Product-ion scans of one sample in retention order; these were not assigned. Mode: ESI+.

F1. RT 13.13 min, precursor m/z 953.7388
[953.7434,1000]
[445.3314,30]
[158.9647,25]
[529.4294,25]
[226.9520,21]
[311.3123,21]
[297.2970,20]
[315.3067,17]
[200.9530,15]
[193.0561,14]
[298.3019,14]
[531.4280,14]
[312.3144,13]
[530.4286,13]

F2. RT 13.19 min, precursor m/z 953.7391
[953.7437,1000]
[226.9519,27]
[297.2969,26]
[179.0013,24]
[200.9530,21]
[193.0546,16]
[311.3127,15]
[263.0950,14]
[158.9666,12]
[547.4353,12]
[445.3382,11]

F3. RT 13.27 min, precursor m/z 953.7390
[953.7439,1000]
[226.9509,37]
[297.2964,26]
[311.3126,21]
[193.0547,20]
[298.2991,20]
[529.4275,19]
[200.9518,19]
[445.3326,16]
[698.6111,16]
[158.9647,15]
[267.0350,14]
[530.4277,14]
[951.7249,14]

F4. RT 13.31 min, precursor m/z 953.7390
[953.7443,1000]
[298.3016,27]
[226.9516,23]
[297.2964,21]
[200.9526,21]
[311.3123,19]
[529.4253,19]
[439.2154,18]
[530.4308,16]
[532.4259,16]
[193.0529,14]
[315.3093,14]
[445.3311,13]
[549.1929,11]

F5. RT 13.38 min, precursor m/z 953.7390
[953.7442,1000]
[158.9657,23]
[297.2968,22]
[226.9530,22]
[530.4270,20]
[298.3018,17]
[277.1446,16]
[697.6191,16]
[193.0540,15]
[603.4797,15]
[179.0019,14]
[445.3297,12]
[267.0356,11]
[311.3128,11]

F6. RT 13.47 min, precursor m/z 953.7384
[953.7435,1000]
[297.2974,23]
[226.9533,19]
[193.0542,19]
[311.3134,18]
[158.9650,18]
[529.4270,16]
[445.3362,14]
[277.1470,14]
[298.2998,14]
[530.4356,14]
[200.9540,13]
[431.2802,12]
[371.3130,11]

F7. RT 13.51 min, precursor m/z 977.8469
[977.8524,1000]
[158.9662,33]
[938.8636,32]
[937.8633,22]
[939.8593,22]
[226.9513,22]
[941.8550,17]

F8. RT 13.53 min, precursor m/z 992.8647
[992.8700,1000]
[226.9518,159]
[158.9648,71]

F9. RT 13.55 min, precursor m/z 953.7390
[953.7446,1000]
[297.2961,38]
[529.4280,25]
[226.9508,25]
[200.9536,22]
[530.4324,22]
[263.0934,18]
[311.3105,13]
[445.3352,13]
[698.6176,12]
[193.0529,12]
[381.3919,11]
[251.2709,10]
[447.3354,10]

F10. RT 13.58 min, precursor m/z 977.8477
[977.8532,1000]
[226.9515,58]
[938.8621,35]
[937.8658,24]
[939.8616,21]
[158.9663,15]

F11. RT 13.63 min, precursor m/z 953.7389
[953.7435,1000]
[297.2993,24]
[277.1463,19]
[226.9530,19]
[529.4268,18]
[311.3134,18]
[193.0551,11]
[263.0919,11]
[445.3354,10]
[193.0179,9]
[315.3061,9]
[520.3135,9]
[268.0309,8]
[312.3136,8]

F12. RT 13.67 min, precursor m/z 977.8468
[977.8513,1000]
[226.9517,49]
[938.8616,38]
[158.9666,28]
[200.9524,26]
[939.8634,24]
[937.8615,22]
[504.8790,17]

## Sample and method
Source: Streptomyces
MS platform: Bruker maXis ESI Quadrupole TOF
Sample: medium: YPM agar; extract: methanol, solid phase extraction; material: agar culture extract
Keywords: Streptomyces, Insect-associated
Repository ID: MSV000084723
